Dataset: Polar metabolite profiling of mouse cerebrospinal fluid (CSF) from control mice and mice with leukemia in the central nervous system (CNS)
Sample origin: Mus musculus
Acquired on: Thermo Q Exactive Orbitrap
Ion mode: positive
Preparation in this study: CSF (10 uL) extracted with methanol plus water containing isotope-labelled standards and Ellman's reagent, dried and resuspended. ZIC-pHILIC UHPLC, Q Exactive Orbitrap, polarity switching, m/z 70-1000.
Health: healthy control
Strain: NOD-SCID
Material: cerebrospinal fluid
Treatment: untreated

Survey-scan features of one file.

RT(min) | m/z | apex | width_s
7.52 | 294.053 | 2.9e5 | 19
7.52 | 214.118 | 2.7e5 | 27
7.52 | 414.102 | 2.2e5 | 13
7.54 | 179.081 | 2.2e6 | 21
7.54 | 123.044 | 1.8e6 | 14
7.54 | 166.050 | 1.3e6 | 19
7.54 | 285.057 | 1.3e6 | 22
7.54 | 119.049 | 1.0e6 | 14
7.54 | 147.044 | 9.5e5 | 14
7.54 | 454.176 | 8.9e5 | 14
7.54 | 444.149 | 8.3e5 | 14
7.54 | 357.081 | 6.6e5 | 24
7.54 | 365.118 | 6.4e5 | 29
7.54 | 228.097 | 6.3e5 | 33
7.54 | 156.074 | 6.1e5 | 14
7.54 | 327.070 | 6.0e5 | 24
7.54 | 177.087 | 5.7e5 | 51
7.54 | 212.103 | 5.2e5 | 24
7.54 | 120.044 | 3.8e5 | 19
7.54 | 118.065 | 3.6e5 | 14
7.54 | 113.023 | 3.3e5 | 35
7.54 | 144.096 | 2.7e5 | 10
7.54 | 112.087 | 2.6e5 | 22
7.54 | 230.077 | 2.4e5 | 21
7.57 | 130.067 | 1.2e6 | 14
7.57 | 231.170 | 7.8e5 | 22
7.57 | 127.076 | 7.0e5 | 16
7.57 | 219.133 | 3.7e5 | 22
7.57 | 274.111 | 2.1e5 | 8
7.57 | 89.079 | 1.9e5 | 13
7.60 | 336.164 | 9.6e5 | 25
7.60 | 112.095 | 3.2e5 | 70
7.60 | 173.081 | 3.1e5 | 13
7.60 | 192.077 | 3.0e5 | 24
7.60 | 127.086 | 2.7e5 | 40
7.62 | 265.080 | 9.1e5 | 22
7.62 | 227.055 | 7.9e5 | 25
7.62 | 196.071 | 4.8e5 | 16
7.62 | 221.101 | 3.0e5 | 29
7.62 | 144.085 | 2.8e5 | 22
7.62 | 420.149 | 2.4e5 | 19
7.65 | 197.044 | 6.8e5 | 25
7.65 | 209.044 | 3.9e5 | 27
7.65 | 106.082 | 3.8e5 | 21
7.65 | 390.138 | 3.7e5 | 30
7.65 | 116.126 | 2.3e5 | 17
7.68 | 273.107 | 2.0e6 | 43
7.68 | 247.165 | 1.5e6 | 19
7.68 | 190.084 | 4.8e5 | 16
7.68 | 155.034 | 4.5e5 | 30
7.68 | 238.072 | 3.7e5 | 21
7.68 | 173.044 | 3.5e5 | 22
7.68 | 185.044 | 2.4e5 | 8
7.68 | 157.069 | 2.0e5 | 10
7.70 | 377.087 | 7.1e5 | 19
7.70 | 422.145 | 2.7e5 | 16
7.70 | 96.081 | 2.4e5 | 38
7.73 | 189.078 | 4.5e5 | 21
7.73 | 106.090 | 4.1e5 | 16
7.76 | 422.195 | 2.0e6 | 37
7.76 | 102.128 | 1.9e6 | 98
7.76 | 145.170 | 4.1e5 | 76
7.76 | 426.102 | 3.6e5 | 27
7.76 | 203.055 | 3.3e5 | 33
7.76 | 178.049 | 2.8e5 | 21
7.76 | 244.092 | 2.5e5 | 13
7.76 | 320.133 | 1.9e5 | 8
7.78 | 580.068 | 1.6e6 | 27
7.78 | 329.133 | 2.9e5 | 71
7.81 | 285.071 | 5.7e5 | 40
7.81 | 162.118 | 5.6e5 | 18
7.81 | 208.060 | 5.3e5 | 46
7.81 | 125.107 | 4.2e5 | 70
7.81 | 182.044 | 2.6e5 | 30
7.83 | 217.154 | 7.5e5 | 19
7.83 | 200.103 | 6.4e5 | 25
7.83 | 224.112 | 4.4e5 | 24
7.83 | 208.092 | 4.0e5 | 14
7.83 | 201.050 | 3.4e5 | 35
7.83 | 115.086 | 2.8e5 | 14
7.83 | 194.056 | 2.8e5 | 8
7.83 | 156.149 | 2.6e5 | 21
7.86 | 126.102 | 1.2e6 | 21
7.86 | 246.108 | 1.1e6 | 19
7.86 | 162.107 | 7.3e5 | 18
7.86 | 160.133 | 6.5e5 | 21
7.86 | 74.098 | 6.4e5 | 32
7.86 | 163.109 | 4.1e5 | 18
7.86 | 145.069 | 3.5e5 | 46
7.89 | 318.080 | 7.7e5 | 41
7.89 | 226.081 | 2.6e5 | 22
7.91 | 89.034 | 7.9e5 | 16
7.91 | 581.071 | 4.7e5 | 29
7.91 | 326.086 | 2.1e5 | 14
7.94 | 144.102 | 8.5e5 | 21
7.94 | 194.117 | 6.7e5 | 640
7.94 | 182.165 | 5.4e5 | 79
7.94 | 157.133 | 4.6e5 | 87
7.94 | 232.129 | 4.4e5 | 30
7.94 | 341.154 | 4.1e5 | 22
7.94 | 345.092 | 3.7e5 | 25
7.94 | 379.086 | 3.5e5 | 25
7.94 | 139.018 | 2.9e5 | 41
7.97 | 306.117 | 1.2e6 | 78
7.97 | 318.117 | 8.0e5 | 52
7.97 | 208.045 | 7.8e5 | 37
7.97 | 213.123 | 6.0e5 | 65
7.97 | 135.076 | 4.6e5 | 30
7.97 | 129.102 | 4.3e5 | 37
7.97 | 246.144 | 4.1e5 | 21
7.97 | 352.086 | 3.3e5 | 21
7.97 | 311.086 | 2.4e5 | 22
7.99 | 203.139 | 1.6e6 | 22
7.99 | 230.027 | 1.6e6 | 37
7.99 | 629.008 | 1.1e6 | 17
7.99 | 284.196 | 9.5e5 | 62
7.99 | 172.133 | 6.6e5 | 141
7.99 | 112.075 | 6.2e5 | 25
7.99 | 302.134 | 4.8e5 | 25
7.99 | 112.112 | 4.3e5 | 71
7.99 | 172.116 | 3.9e5 | 175
7.99 | 218.113 | 3.9e5 | 24
7.99 | 210.196 | 3.5e5 | 78
7.99 | 235.128 | 3.3e5 | 59
7.99 | 408.149 | 2.9e5 | 40
7.99 | 240.086 | 2.4e5 | 13
8.02 | 253.102 | 1.2e6 | 33
8.02 | 269.076 | 5.5e5 | 29
8.02 | 98.096 | 4.4e5 | 71
8.02 | 109.076 | 3.8e5 | 51
8.02 | 236.055 | 3.4e5 | 17
8.02 | 276.195 | 3.2e5 | 71
8.02 | 123.084 | 2.9e5 | 10
8.02 | 431.383 | 2.8e5 | 22
8.02 | 240.107 | 2.8e5 | 24
8.02 | 242.113 | 2.2e5 | 8
8.05 | 123.040 | 6.4e5 | 64
8.05 | 204.106 | 2.4e5 | 19
8.07 | 254.065 | 1.1e6 | 27
8.07 | 299.123 | 7.8e5 | 27
8.07 | 406.133 | 5.5e5 | 68
8.07 | 403.084 | 3.5e5 | 37
8.07 | 314.134 | 3.3e5 | 21
8.07 | 147.029 | 3.2e5 | 24
8.10 | 104.110 | 1.2e6 | 13
8.10 | 339.139 | 9.3e5 | 21
8.10 | 317.047 | 6.2e5 | 24
8.10 | 267.118 | 6.0e5 | 21
8.10 | 296.071 | 5.1e5 | 35
8.10 | 396.149 | 4.0e5 | 38
8.10 | 249.079 | 3.8e5 | 21
8.10 | 188.103 | 3.7e5 | 17
8.10 | 210.097 | 3.3e5 | 35
8.10 | 318.128 | 3.3e5 | 19
8.10 | 358.123 | 3.2e5 | 43
8.10 | 232.100 | 3.0e5 | 21
8.10 | 110.023 | 2.8e5 | 37
8.10 | 286.055 | 2.7e5 | 8
8.13 | 104.102 | 1.5e6 | 11
8.13 | 389.118 | 1.0e6 | 24
8.13 | 329.061 | 9.4e5 | 13
8.13 | 258.108 | 7.9e5 | 19
8.13 | 164.066 | 5.5e5 | 57
8.13 | 104.112 | 4.9e5 | 13
8.13 | 253.110 | 4.9e5 | 52
8.13 | 104.079 | 4.7e5 | 16
8.13 | 323.144 | 2.5e5 | 25
8.13 | 373.075 | 2.5e5 | 22
8.15 | 316.102 | 2.1e6 | 24
8.15 | 398.129 | 1.5e6 | 11
8.15 | 194.056 | 9.0e5 | 13
8.15 | 105.104 | 8.8e5 | 17
8.15 | 246.060 | 7.6e5 | 46
8.15 | 195.113 | 7.0e5 | 32
8.15 | 104.078 | 6.2e5 | 21
8.15 | 194.066 | 5.9e5 | 13
8.15 | 279.100 | 5.5e5 | 11
8.15 | 290.159 | 4.2e5 | 19
8.15 | 175.060 | 3.9e5 | 14
8.15 | 172.024 | 3.5e5 | 24
8.15 | 175.079 | 2.8e5 | 14
8.15 | 224.102 | 2.8e5 | 22
8.15 | 454.155 | 2.8e5 | 11
8.15 | 260.123 | 2.6e5 | 19
8.18 | 230.113 | 1.2e6 | 51
8.18 | 262.128 | 1.1e6 | 21
8.18 | 281.134 | 4.5e5 | 14
8.18 | 157.049 | 4.5e5 | 35
8.18 | 186.196 | 4.2e5 | 95
8.18 | 312.091 | 3.9e5 | 30
8.18 | 114.110 | 3.7e5 | 71
8.18 | 436.144 | 3.4e5 | 38
8.18 | 253.081 | 3.0e5 | 30
8.18 | 112.087 | 2.4e5 | 16
8.21 | 104.110 | 1.7e6 | 14
8.21 | 212.055 | 1.7e6 | 17
8.21 | 104.135 | 6.6e5 | 17
8.21 | 368.154 | 4.7e5 | 30
8.21 | 320.144 | 3.9e5 | 14
8.23 | 291.118 | 1.4e6 | 60
